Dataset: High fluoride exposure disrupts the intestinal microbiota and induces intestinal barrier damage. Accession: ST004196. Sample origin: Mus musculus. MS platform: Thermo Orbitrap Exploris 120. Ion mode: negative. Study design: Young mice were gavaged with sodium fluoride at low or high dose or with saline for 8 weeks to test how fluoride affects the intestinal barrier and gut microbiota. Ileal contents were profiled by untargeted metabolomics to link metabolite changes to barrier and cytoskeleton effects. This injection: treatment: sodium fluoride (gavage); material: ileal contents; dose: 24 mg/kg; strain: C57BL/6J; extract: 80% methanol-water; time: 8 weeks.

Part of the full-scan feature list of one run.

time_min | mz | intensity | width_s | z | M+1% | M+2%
0.69 | 400.1018 | 4.9e5 | 1 | - | - | -
0.69 | 367.9967 | 3.2e6 | 1 | - | - | -
0.69 | 250.0385 | 3.1e6 | 2 | - | - | -
0.69 | 149.0452 | 3.0e6 | 2 | - | - | -
0.69 | 193.0713 | 2.6e6 | 1 | - | - | -
0.69 | 239.0435 | 2.5e6 | 1 | - | - | -
0.69 | 173.0564 | 2.3e6 | 1 | - | - | -
0.69 | 231.0982 | 1.7e6 | 1 | - | - | -
0.69 | 281.0539 | 1.6e6 | 1 | - | - | -
0.69 | 217.1189 | 1.4e6 | 1 | - | - | -
0.69 | 671.1882 | 1.4e6 | 1 | - | - | -
0.69 | 245.1138 | 1.2e6 | 2 | - | - | -
0.69 | 427.1083 | 1.2e6 | 1 | - | - | -
0.69 | 480.1131 | 1.1e6 | 1 | - | - | -
0.69 | 187.1084 | 1.1e6 | 1 | - | - | -
0.69 | 205.0350 | 1.0e6 | 1 | - | - | -
0.69 | 430.0840 | 1.0e6 | 1 | - | - | -
0.69 | 185.0928 | 9.8e5 | 1 | - | - | -
0.69 | 264.0562 | 9.5e5 | 1 | - | - | -
0.69 | 242.0777 | 9.5e5 | 2 | - | - | -
0.69 | 337.0775 | 9.1e5 | 1 | - | - | -
0.69 | 248.0769 | 9.1e5 | 2 | - | - | -
0.69 | 186.0183 | 9.0e5 | 1 | - | - | -
0.69 | 286.0150 | 8.7e5 | 1 | - | - | -
0.69 | 172.0612 | 7.8e5 | 2 | - | - | -
0.69 | 411.0900 | 7.7e5 | 1 | - | - | -
0.69 | 192.0332 | 7.5e5 | 2 | - | - | -
0.69 | 218.0663 | 7.3e5 | 4 | - | - | -
0.69 | 314.0735 | 7.0e5 | 1 | - | - | -
0.69 | 188.0560 | 6.9e5 | 2 | - | - | -
0.69 | 185.0563 | 6.6e5 | 3 | - | - | -
0.69 | 312.9206 | 6.2e5 | 2 | - | - | -
0.69 | 150.0418 | 6.1e5 | 1 | - | - | -
0.69 | 272.0880 | 5.9e5 | 2 | - | - | -
0.69 | 183.0061 | 5.8e5 | 2 | - | - | -
0.69 | 332.1093 | 5.8e5 | 2 | - | - | -
0.69 | 266.0624 | 5.6e5 | 1 | - | - | -
0.69 | 144.0299 | 5.4e5 | 1 | - | - | -
0.69 | 261.0723 | 5.3e5 | 2 | - | - | -
0.69 | 458.1155 | 4.9e5 | 1 | - | - | -
0.69 | 303.0844 | 4.9e5 | 1 | - | - | -
0.69 | 190.0717 | 4.5e5 | 2 | - | - | -
0.69 | 256.0932 | 4.5e5 | 1 | - | - | -
0.69 | 272.0537 | 4.5e5 | 5 | - | - | -
0.69 | 329.1089 | 4.4e5 | 1 | - | - | -
0.69 | 311.0978 | 4.3e5 | 1 | - | - | -
0.69 | 221.0663 | 4.2e5 | 2 | - | - | -
0.69 | 314.1004 | 4.2e5 | 1 | - | - | -
0.70 | 266.0888 | 3.8e6 | 2 | 1 | 9 | -
0.70 | 206.0488 | 3.0e6 | 2 | - | - | -
0.70 | 292.0351 | 2.6e6 | 2 | - | - | -
0.70 | 251.0773 | 2.0e6 | 4 | - | - | -
0.70 | 187.0721 | 1.5e6 | 1 | - | - | -
0.70 | 306.0572 | 1.4e6 | 2 | - | - | -
0.70 | 224.9792 | 1.2e6 | 2 | - | - | -
0.70 | 204.0874 | 1.1e6 | 2 | - | - | -
0.70 | 368.0760 | 1.1e6 | 2 | - | - | -
0.70 | 301.0422 | 8.4e5 | 1 | - | - | -
0.70 | 390.1143 | 8.1e5 | 1 | - | - | -
0.70 | 303.0493 | 7.9e5 | 2 | - | - | -
0.70 | 241.0404 | 7.8e5 | 1 | - | - | -
0.70 | 116.0714 | 7.1e5 | 2 | - | - | -
0.70 | 355.0442 | 7.0e5 | 2 | - | - | -
0.70 | 318.0600 | 6.7e5 | 1 | - | - | -
0.70 | 321.0824 | 6.4e5 | 2 | - | - | -
0.70 | 302.1352 | 5.9e5 | 4 | - | - | -
0.70 | 163.0608 | 5.9e5 | 1 | - | - | -
0.70 | 419.0950 | 5.8e5 | 2 | - | - | -
0.70 | 115.0034 | 5.8e5 | 2 | - | - | -
0.70 | 283.0510 | 5.6e5 | 1 | - | - | -
0.70 | 314.0170 | 5.3e5 | 1 | - | - | -
0.70 | 116.0351 | 4.9e5 | 5 | - | - | -
0.70 | 415.1014 | 4.9e5 | 2 | - | - | -
0.70 | 330.1300 | 4.9e5 | 1 | - | - | -
0.70 | 833.2413 | 4.7e5 | 1 | - | - | -
0.70 | 171.0406 | 4.7e5 | 2 | - | - | -
0.70 | 254.0431 | 4.4e5 | 1 | - | - | -
0.70 | 92.9278 | 3.9e6 | 4 | - | - | -
0.70 | 151.0258 | 1.2e6 | 2 | - | - | -
0.70 | 304.0613 | 1.2e6 | 2 | - | - | -
0.70 | 295.1027 | 5.3e5 | 2 | - | - | -
0.70 | 226.9762 | 5.0e5 | 1 | - | - | -
0.70 | 389.9786 | 4.3e5 | 2 | - | - | -
0.72 | 108.9017 | 6.7e5 | 4 | - | - | -
0.72 | 209.0806 | 6.0e5 | 5 | - | - | -
0.72 | 221.9508 | 3.8e6 | 5 | - | - | -
0.72 | 257.9274 | 1.6e6 | 4 | - | - | -
0.72 | 206.0012 | 5.5e5 | 8 | - | - | -
0.73 | 287.0544 | 6.5e5 | 5 | - | - | -
0.73 | 295.9831 | 6.3e5 | 2 | - | - | -
0.73 | 253.9989 | 6.3e5 | 2 | - | - | -
0.73 | 94.9249 | 4.0e6 | 4 | - | - | -
0.73 | 204.0041 | 1.5e6 | 10 | - | - | -
0.73 | 238.0247 | 1.2e6 | 3 | - | - | -
0.73 | 180.0662 | 8.8e5 | 5 | - | - | -
0.73 | 96.9219 | 7.2e5 | 4 | - | - | -
0.73 | 110.8988 | 4.3e5 | 6 | - | - | -
0.73 | 259.9240 | 6.7e5 | 5 | - | - | -
0.74 | 263.0435 | 3.7e6 | 6 | 1 | 10 | 31
0.74 | 279.9092 | 1.0e6 | 5 | - | - | -
0.74 | 368.9469 | 5.9e5 | 6 | - | - | -
0.75 | 119.9467 | 5.5e5 | 5 | - | - | -
0.75 | 239.9241 | 4.5e5 | 6 | - | - | -
0.76 | 187.8606 | 9.4e5 | 13 | - | - | -
0.76 | 209.8334 | 6.0e5 | 8 | - | - | -
0.76 | 208.9846 | 5.9e5 | 5 | - | - | -
0.76 | 128.0350 | 2.5e6 | 5 | 1 | 6 | -
0.76 | 246.9773 | 8.2e5 | 9 | - | - | -
0.76 | 288.8761 | 6.1e5 | 2 | - | - | -
0.76 | 290.8732 | 5.0e5 | 3 | - | - | -
0.77 | 92.9278 | 2.6e6 | 3 | - | - | -
0.77 | 189.8577 | 7.4e5 | 12 | - | - | -
0.77 | 273.0722 | 6.4e5 | 8 | - | - | -
0.77 | 329.0112 | 2.3e6 | 9 | - | - | -
0.77 | 104.9536 | 4.2e5 | 10 | - | - | -
0.78 | 102.9566 | 1.2e6 | 8 | - | - | -
0.78 | 769.1778 | 4.4e5 | 8 | 1 | 31 | -
0.78 | 341.1080 | 4.5e5 | 12 | - | - | -
0.79 | 160.0612 | 7.1e5 | 5 | - | - | -
0.79 | 213.8889 | 9.8e5 | 6 | - | - | -
0.79 | 461.1504 | 7.4e5 | 10 | - | - | -
0.79 | 215.8859 | 7.3e5 | 5 | - | - | -
0.80 | 87.0086 | 3.0e6 | 8 | - | - | -
0.80 | 593.1925 | 7.7e5 | 4 | 1 | 27 | -
0.80 | 607.1250 | 7.4e5 | 8 | - | - | -
0.80 | 191.9944 | 4.4e5 | 8 | - | - | -
0.80 | 421.0273 | 8.7e5 | 7 | - | - | -
0.80 | 146.9827 | 6.8e5 | 4 | - | - | -
0.81 | 269.0873 | 3.1e6 | 4 | 1 | 10 | -
0.81 | 387.1134 | 2.1e6 | 12 | 1 | 16 | -
0.81 | 400.0488 | 7.4e5 | 11 | 1 | 31 | -
0.81 | 157.0114 | 5.8e5 | 4 | - | - | -
0.81 | 96.9599 | 2.7e6 | 8 | - | - | -
0.81 | 271.1028 | 6.1e5 | 3 | - | - | -
0.83 | 112.9854 | 1.9e6 | 12 | - | - | -
0.84 | 299.0976 | 4.6e5 | 11 | - | - | -
0.85 | 102.9566 | 8.4e5 | 3 | - | - | -
0.86 | 339.8967 | 4.9e5 | 10 | - | - | -
0.87 | 75.0086 | 1.9e6 | 12 | - | - | -
0.87 | 287.9849 | 5.7e5 | 9 | - | - | -
0.87 | 341.8934 | 4.3e5 | 9 | - | - | -
0.88 | 87.0086 | 3.7e6 | 6 | - | - | -
0.89 | 180.8993 | 4.3e5 | 7 | - | - | -
0.89 | 75.0086 | 2.2e6 | 2 | - | - | -
0.89 | 241.0019 | 5.7e5 | 7 | - | - | -
0.90 | 224.0230 | 5.4e5 | 4 | - | - | -
0.90 | 190.9280 | 9.0e5 | 6 | - | - | -
0.91 | 235.9256 | 7.8e5 | 6 | - | - | -
0.92 | 183.8480 | 4.6e5 | 4 | - | - | -
0.92 | 254.9811 | 2.7e6 | 3 | 1 | 7 | 6
0.92 | 617.1538 | 6.7e5 | 10 | - | - | -
0.92 | 146.9383 | 4.5e5 | 5 | - | - | -
0.93 | 607.1715 | 5.1e5 | 2 | 1 | 25 | -
0.93 | 75.0086 | 2.3e6 | 8 | - | - | -
0.93 | 242.0778 | 1.9e6 | 2 | 1 | 12 | -
0.93 | 288.0831 | 1.2e6 | 2 | 1 | 14 | -
0.93 | 601.1283 | 9.5e5 | 3 | 1 | 22 | 7
0.93 | 278.0544 | 8.5e5 | 2 | - | - | -
0.93 | 503.1606 | 6.8e5 | 12 | - | - | -
0.93 | 251.9727 | 4.6e5 | 2 | - | - | -
0.94 | 203.0670 | 3.5e6 | 2 | 1 | 8 | -
0.94 | 150.0418 | 1.5e6 | 1 | - | - | -
0.94 | 262.0015 | 1.2e6 | 2 | 1 | 7 | -
0.94 | 519.1559 | 5.2e5 | 2 | - | - | -
0.94 | 217.0826 | 2.3e6 | 3 | 1 | 9 | -
0.94 | 126.9526 | 1.2e6 | 4 | - | - | -
0.94 | 236.0772 | 7.5e5 | 2 | - | - | -
0.95 | 593.1928 | 1.3e6 | 2 | 1 | 24 | -
0.95 | 671.1890 | 9.1e5 | 1 | - | - | -
0.95 | 665.2130 | 7.4e5 | 2 | 1 | 27 | -
0.95 | 605.1925 | 6.6e5 | 1 | - | - | -
0.95 | 295.0596 | 6.3e5 | 1 | - | - | -
0.95 | 209.0121 | 3.0e6 | 1 | 1 | 9 | -
0.95 | 269.0873 | 2.3e6 | 3 | 1 | 9 | -
0.95 | 135.0310 | 2.0e6 | 2 | - | - | -
0.95 | 271.9900 | 1.9e6 | 2 | - | - | -
0.95 | 833.2415 | 1.7e6 | 1 | 1 | 30 | -
0.95 | 145.0139 | 1.7e6 | 2 | - | - | -
0.95 | 264.9880 | 1.6e6 | 2 | - | - | -
0.95 | 173.0088 | 1.5e6 | 1 | - | - | -
0.95 | 271.0059 | 1.4e6 | 1 | - | - | -
0.95 | 873.2714 | 1.4e6 | 2 | 1 | 43 | -
0.95 | 316.1142 | 1.3e6 | 2 | - | - | -
0.95 | 187.0721 | 1.3e6 | 2 | - | - | -
0.95 | 755.2452 | 1.3e6 | 1 | 1 | 27 | -
0.95 | 231.0619 | 1.2e6 | 2 | - | - | -
0.95 | 261.0723 | 1.1e6 | 2 | - | - | -
0.95 | 245.1138 | 1.0e6 | 2 | - | - | -
0.95 | 272.0881 | 1.0e6 | 2 | - | - | -
0.95 | 231.0981 | 9.5e5 | 1 | - | - | -
0.95 | 292.0350 | 9.3e5 | 2 | - | - | -
0.95 | 444.1364 | 9.2e5 | 2 | - | - | -
0.95 | 337.0779 | 9.0e5 | 1 | 1 | 32 | -
0.95 | 216.0985 | 8.8e5 | 2 | - | - | -
0.95 | 201.0376 | 8.4e5 | 2 | - | - | -
0.95 | 247.0931 | 8.4e5 | 2 | - | - | -
0.95 | 332.1093 | 7.8e5 | 2 | - | - | -
0.95 | 236.0230 | 7.6e5 | 1 | - | - | -
0.95 | 347.0726 | 7.6e5 | 2 | - | - | -
0.95 | 210.0438 | 7.6e5 | 1 | - | - | -
0.95 | 187.1084 | 6.5e5 | 2 | - | - | -
0.95 | 313.0421 | 6.5e5 | 1 | - | - | -
0.95 | 217.1190 | 6.5e5 | 2 | - | - | -
0.95 | 237.0611 | 6.4e5 | 2 | - | - | -
0.95 | 256.0934 | 6.1e5 | 2 | - | - | -
0.95 | 342.0682 | 6.0e5 | 1 | - | - | -
0.95 | 234.0073 | 5.8e5 | 2 | - | - | -
0.95 | 330.1300 | 5.5e5 | 2 | - | - | -
0.95 | 301.9978 | 5.5e5 | 2 | - | - | -
0.95 | 236.0594 | 5.4e5 | 2 | - | - | -
0.95 | 163.0609 | 5.2e5 | 2 | - | - | -
0.95 | 229.0825 | 5.0e5 | 2 | - | - | -
0.95 | 278.1239 | 4.8e5 | 2 | - | - | -
0.95 | 337.9994 | 4.7e5 | 2 | - | - | -
0.95 | 221.0122 | 4.6e5 | 2 | - | - | -
0.95 | 385.1104 | 4.6e5 | 1 | - | - | -
0.95 | 312.0541 | 4.4e5 | 2 | - | - | -
0.95 | 259.0568 | 4.3e5 | 2 | - | - | -
0.95 | 237.0548 | 4.3e5 | 2 | - | - | -
0.95 | 603.1766 | 4.2e5 | 2 | - | - | -
0.96 | 411.0898 | 2.7e6 | 2 | 1 | 19 | -
0.96 | 174.0404 | 2.2e6 | 2 | - | - | -
0.96 | 427.1084 | 2.0e6 | 2 | 1 | 16 | -
0.96 | 275.0879 | 2.0e6 | 2 | 1 | 11 | -
0.96 | 197.9896 | 1.9e6 | 2 | - | - | -
0.96 | 148.0435 | 1.6e6 | 2 | - | - | -
0.96 | 204.0874 | 1.5e6 | 2 | - | - | -
0.96 | 180.0333 | 1.4e6 | 2 | - | - | -
0.96 | 296.0630 | 1.3e6 | 1 | - | - | -
0.96 | 195.0334 | 1.3e6 | 2 | - | - | -
0.96 | 458.1151 | 1.2e6 | 1 | - | - | -
0.96 | 203.0193 | 1.2e6 | 2 | - | - | -
0.96 | 374.0767 | 1.1e6 | 1 | - | - | -
0.96 | 187.0415 | 1.0e6 | 2 | - | - | -
0.96 | 186.0404 | 1.0e6 | 2 | - | - | -
0.96 | 419.1052 | 9.6e5 | 1 | - | - | -
0.96 | 319.0539 | 9.4e5 | 1 | - | - | -
0.96 | 122.0245 | 9.1e5 | 2 | - | - | -
0.96 | 249.0070 | 8.8e5 | 2 | - | - | -
0.96 | 450.1179 | 8.6e5 | 1 | 1 | 42 | -
0.96 | 632.2033 | 7.7e5 | 2 | - | - | -
0.96 | 185.0564 | 7.5e5 | 2 | - | - | -
0.96 | 116.0351 | 7.3e5 | 3 | - | - | -
0.96 | 158.0456 | 7.3e5 | 1 | - | - | -
0.96 | 216.0510 | 6.7e5 | 2 | - | - | -
0.96 | 245.0774 | 6.5e5 | 2 | - | - | -
0.96 | 124.0150 | 6.5e5 | 2 | - | - | -
0.96 | 168.0178 | 6.5e5 | 2 | - | - | -
0.96 | 299.0370 | 6.4e5 | 2 | - | - | -
0.96 | 322.0457 | 6.3e5 | 2 | - | - | -
0.96 | 147.0296 | 6.1e5 | 2 | - | - | -
0.96 | 495.1461 | 6.0e5 | 1 | - | - | -
0.96 | 173.0563 | 5.8e5 | 3 | - | - | -
0.96 | 190.0718 | 5.7e5 | 2 | - | - | -
0.96 | 183.0156 | 5.7e5 | 2 | - | - | -
0.96 | 253.0382 | 5.6e5 | 1 | - | - | -
0.96 | 189.0401 | 5.5e5 | 2 | - | - | -
0.96 | 257.0522 | 5.3e5 | 1 | - | - | -
0.96 | 595.1367 | 5.0e5 | 1 | - | - | -
0.96 | 322.1136 | 4.8e5 | 2 | - | - | -
0.96 | 326.0737 | 4.7e5 | 1 | - | - | -
0.96 | 220.0823 | 4.4e5 | 2 | - | - | -
0.96 | 329.1096 | 4.4e5 | 2 | - | - | -
0.96 | 534.1569 | 4.4e5 | 1 | - | - | -
0.96 | 210.0074 | 4.3e5 | 1 | - | - | -
0.96 | 383.1187 | 4.2e5 | 2 | - | - | -
0.96 | 794.2559 | 1.4e6 | 2 | 1 | 35 | -
0.96 | 218.0666 | 1.1e6 | 2 | - | - | -
0.96 | 280.0684 | 7.1e5 | 1 | - | - | -
0.96 | 368.0759 | 4.2e5 | 3 | - | - | -
0.96 | 306.0572 | 1.9e6 | 3 | 1 | 20 | -
0.96 | 257.0774 | 1.4e6 | 2 | 1 | 13 | -
0.96 | 308.0988 | 1.4e6 | 3 | - | - | -
0.96 | 328.0892 | 8.2e5 | 1 | - | - | -
0.96 | 217.0351 | 6.2e5 | 5 | - | - | -
0.96 | 240.0484 | 5.1e5 | 2 | - | - | -
0.96 | 231.9671 | 5.1e5 | 2 | - | - | -
0.96 | 341.0278 | 4.6e5 | 3 | - | - | -
0.97 | 404.1301 | 2.5e6 | 1 | 1 | 16 | -
0.97 | 188.9488 | 4.5e5 | 3 | - | - | -
0.98 | 162.8388 | 8.2e5 | 1 | - | - | -
0.98 | 160.8417 | 7.3e5 | 1 | - | - | -
0.98 | 159.0295 | 4.6e5 | 5 | - | - | -
0.98 | 395.1312 | 4.5e5 | 2 | - | - | -
0.99 | 302.0655 | 7.9e5 | 3 | 1 | 11 | 41
1.00 | 248.0535 | 1.1e6 | 4 | 1 | 13 | -
1.00 | 447.1624 | 9.5e5 | 2 | 1 | 24 | -
1.00 | 274.1039 | 7.2e5 | 3 | 1 | 15 | -
1.00 | 238.0248 | 5.9e5 | 4 | - | - | -
1.00 | 424.1351 | 4.6e5 | 3 | 1 | 27 | -
1.01 | 451.0355 | 2.2e6 | 3 | 1 | 19 | 31
1.01 | 87.0086 | 2.0e6 | 36 | - | - | -
1.01 | 360.1289 | 1.1e6 | 3 | - | - | -
1.01 | 542.2133 | 1.1e6 | 2 | 1 | 26 | -
1.01 | 399.0955 | 8.4e5 | 3 | 1 | 23 | -
1.01 | 216.0430 | 7.3e5 | 2 | - | - | -
1.01 | 229.0825 | 6.1e5 | 3 | - | - | -
1.01 | 776.1984 | 7.5e5 | 2 | 1 | 47 | 17
1.01 | 163.0397 | 5.9e5 | 2 | - | - | -
1.01 | 641.1300 | 4.3e5 | 2 | 1 | 32 | -
1.02 | 461.0643 | 2.4e6 | 3 | 1 | 24 | 8
1.02 | 245.1137 | 2.2e6 | 3 | 1 | 12 | -
1.02 | 373.1355 | 6.9e5 | 3 | 1 | 16 | -
1.02 | 375.1512 | 6.1e5 | 3 | - | - | -
1.02 | 506.0620 | 5.6e5 | 3 | 1 | 34 | -
1.02 | 325.9962 | 1.6e6 | 4 | 1 | 13 | -
1.02 | 231.1345 | 1.2e6 | 2 | 1 | 14 | -
1.03 | 295.1028 | 2.4e6 | 3 | 1 | 12 | 3
1.03 | 203.1033 | 6.9e5 | 2 | - | - | -
1.03 | 325.1135 | 5.3e5 | 3 | - | - | -
1.03 | 189.0401 | 1.5e6 | 4 | 1 | 9 | -
1.04 | 257.0774 | 2.3e6 | 3 | 1 | 11 | -
1.04 | 428.0430 | 2.2e6 | 6 | 1 | 17 | 10
1.04 | 258.1454 | 5.0e5 | 3 | - | - | -
1.04 | 264.0179 | 4.8e5 | 6 | - | - | -
1.04 | 463.1575 | 9.6e5 | 2 | 1 | 22 | -
1.04 | 297.0214 | 8.9e5 | 7 | - | - | -
1.04 | 318.0603 | 1.0e6 | 2 | 1 | 11 | 34
1.04 | 190.9281 | 8.9e5 | 4 | - | - | -
1.04 | 235.9256 | 6.7e5 | 6 | - | - | -
1.05 | 222.0440 | 7.1e5 | 4 | - | - | -
1.05 | 448.1459 | 5.0e5 | 2 | - | - | -
1.05 | 146.9383 | 4.4e5 | 3 | - | - | -
1.05 | 219.0771 | 3.8e6 | 3 | 1 | 15 | -
1.05 | 408.1402 | 1.4e6 | 2 | 1 | 23 | -
1.05 | 303.0495 | 1.2e6 | 2 | 1 | 11 | 39
1.05 | 309.1086 | 6.4e5 | 2 | - | - | -
1.06 | 317.0983 | 2.4e6 | 2 | 1 | 14 | -
1.06 | 260.0229 | 1.1e6 | 4 | - | - | -
1.06 | 325.0338 | 9.7e5 | 2 | 1 | 15 | -
1.06 | 302.0986 | 9.5e5 | 3 | 1 | 12 | -
1.06 | 495.1470 | 8.2e5 | 2 | - | - | -
1.06 | 376.1351 | 1.4e6 | 3 | 1 | 18 | -
1.06 | 411.0850 | 9.7e5 | 2 | 1 | 25 | -
1.06 | 274.1402 | 7.9e5 | 2 | 1 | 14 | -
1.06 | 158.9424 | 4.7e5 | 4 | - | - | -
1.06 | 491.1179 | 4.4e5 | 2 | - | - | -
1.06 | 184.0611 | 4.3e5 | 2 | - | - | -
1.07 | 255.9950 | 1.2e6 | 4 | - | - | -
1.07 | 356.1087 | 1.1e6 | 3 | - | - | -
1.07 | 187.1084 | 9.4e5 | 2 | - | - | -
1.07 | 286.0244 | 8.2e5 | 2 | - | - | -
1.07 | 112.9854 | 8.2e5 | 62 | - | - | -
1.07 | 393.0964 | 7.2e5 | 3 | 1 | 22 | -
1.07 | 230.0666 | 5.8e5 | 8 | - | - | -
1.07 | 402.1148 | 5.0e5 | 2 | - | - | -
1.07 | 388.1350 | 4.9e5 | 2 | - | - | -
1.07 | 292.1032 | 4.3e5 | 3 | - | - | -
1.07 | 115.0034 | 1.4e6 | 3 | - | - | -
1.07 | 335.0909 | 1.3e6 | 2 | 1 | 15 | -
1.07 | 204.0873 | 9.5e5 | 2 | - | - | -
1.07 | 231.1345 | 9.2e5 | 2 | - | - | -
1.07 | 248.0228 | 8.5e5 | 3 | 1 | 10 | -
1.07 | 343.0773 | 7.2e5 | 2 | 1 | 16 | -
1.07 | 358.1608 | 7.2e5 | 1 | - | - | -
1.08 | 173.0927 | 1.9e6 | 2 | 1 | 9 | -
1.08 | 494.1631 | 1.5e6 | 2 | 1 | 23 | 8
1.08 | 447.1629 | 1.5e6 | 2 | 1 | 23 | -
1.08 | 222.0401 | 1.3e6 | 3 | - | - | -
1.08 | 414.1144 | 1.2e6 | 2 | 1 | 15 | -
1.08 | 73.0293 | 1.2e6 | 2 | - | - | -
1.08 | 186.0404 | 7.2e5 | 3 | - | - | -
1.08 | 401.1667 | 6.4e5 | 2 | - | - | -
1.08 | 486.1731 | 4.4e5 | 1 | - | - | -
1.08 | 142.0506 | 3.0e6 | 3 | 1 | 6 | -
1.08 | 218.0666 | 1.3e6 | 3 | 1 | 10 | -
1.08 | 217.1189 | 1.2e6 | 2 | 1 | 12 | -
1.08 | 334.0762 | 9.5e5 | 3 | 1 | 13 | -
1.08 | 165.0223 | 6.9e5 | 6 | - | - | -
1.08 | 694.2777 | 6.3e5 | 3 | 1 | 40 | -
1.08 | 582.1965 | 6.2e5 | 2 | 1 | 33 | -
1.08 | 323.0979 | 5.8e5 | 2 | - | - | -
1.08 | 99.0085 | 5.3e5 | 3 | - | - | -
1.08 | 440.1888 | 5.1e5 | 2 | - | - | -
1.08 | 344.0975 | 4.9e5 | 2 | - | - | -
1.08 | 341.0109 | 4.3e5 | 4 | - | - | -
1.09 | 312.0942 | 2.8e6 | 2 | 1 | 12 | -
1.09 | 569.1619 | 2.5e6 | 2 | 1 | 26 | 33
1.09 | 364.0555 | 2.0e6 | 3 | 1 | 11 | -
1.09 | 384.1151 | 1.8e6 | 2 | 1 | 17 | -
1.09 | 800.2811 | 1.1e6 | 1 | 1 | 45 | -
1.09 | 497.1077 | 9.9e5 | 2 | 1 | 20 | -
1.09 | 254.0699 | 7.3e5 | 3 | 1 | 24 | -
1.09 | 631.1521 | 6.4e5 | 2 | - | - | -
1.09 | 489.1371 | 5.8e5 | 2 | 1 | 28 | -
1.09 | 453.1364 | 5.7e5 | 2 | 1 | 18 | -
1.09 | 199.0720 | 5.2e5 | 4 | - | - | -
1.09 | 200.0560 | 4.7e5 | 6 | - | - | -
1.09 | 244.1298 | 4.2e5 | 4 | - | - | -
1.09 | 329.0849 | 1.2e6 | 3 | - | - | -
1.09 | 356.1203 | 9.7e5 | 2 | 1 | 16 | -
1.09 | 502.1671 | 7.5e5 | 2 | - | - | -
1.09 | 310.1134 | 5.4e5 | 3 | - | - | -
1.09 | 664.2432 | 5.4e5 | 2 | - | - | -
1.09 | 261.1087 | 4.7e5 | 4 | - | - | -
1.10 | 88.0402 | 1.7e6 | 3 | - | - | -
1.10 | 361.0694 | 6.0e5 | 3 | - | - | -
1.10 | 339.1664 | 1.4e6 | 3 | 1 | 16 | -
1.10 | 554.1511 | 5.1e5 | 2 | 1 | 25 | 40
1.11 | 324.0719 | 9.5e5 | 3 | - | - | -
